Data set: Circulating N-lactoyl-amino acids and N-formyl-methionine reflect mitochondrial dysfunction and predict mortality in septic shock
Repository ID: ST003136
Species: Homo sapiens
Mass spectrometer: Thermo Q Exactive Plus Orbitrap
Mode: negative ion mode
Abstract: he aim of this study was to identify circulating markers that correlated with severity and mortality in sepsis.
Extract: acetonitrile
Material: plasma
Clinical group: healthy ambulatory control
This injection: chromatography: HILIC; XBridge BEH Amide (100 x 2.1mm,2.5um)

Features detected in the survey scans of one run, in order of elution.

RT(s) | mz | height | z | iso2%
223 | 509.276 | 7.0e4 | - | -
223 | 157.051 | 6.5e4 | - | -
223 | 284.991 | 5.9e4 | - | -
223 | 141.031 | 5.8e4 | - | -
223 | 127.040 | 5.1e4 | - | -
223 | 295.192 | 5.1e4 | - | -
223 | 840.003 | 4.8e4 | - | -
223 | 126.020 | 4.8e4 | - | -
223 | 100.041 | 4.7e4 | - | -
223 | 242.997 | 4.6e4 | - | -
223 | 157.062 | 4.2e4 | - | -
223 | 156.030 | 4.0e4 | - | -
225 | 115.040 | 4.3e5 | - | -
225 | 180.034 | 2.6e5 | - | -
225 | 158.046 | 2.2e5 | - | -
225 | 195.033 | 2.0e5 | - | -
225 | 256.237 | 1.6e5 | - | -
225 | 303.012 | 1.6e5 | - | -
225 | 253.083 | 1.1e5 | - | -
225 | 187.061 | 1.0e5 | - | -
225 | 278.938 | 1.0e5 | - | -
225 | 288.010 | 9.5e4 | - | -
225 | 328.998 | 9.3e4 | - | -
225 | 182.950 | 7.7e4 | - | -
225 | 387.203 | 6.9e4 | - | -
225 | 269.212 | 6.2e4 | - | -
225 | 159.103 | 6.0e4 | - | -
225 | 260.097 | 6.0e4 | - | -
225 | 316.660 | 5.8e4 | - | -
225 | 310.660 | 5.2e4 | - | -
225 | 91.051 | 5.0e4 | - | -
225 | 111.045 | 4.9e4 | - | -
225 | 249.025 | 3.8e4 | - | -
225 | 185.118 | 3.7e4 | - | -
226 | 230.997 | 5.9e5 | - | -
226 | 267.035 | 3.1e5 | - | -
226 | 312.909 | 2.1e5 | 1 | -
226 | 322.093 | 1.9e5 | - | -
226 | 266.039 | 1.0e5 | - | -
226 | 191.056 | 9.0e4 | - | -
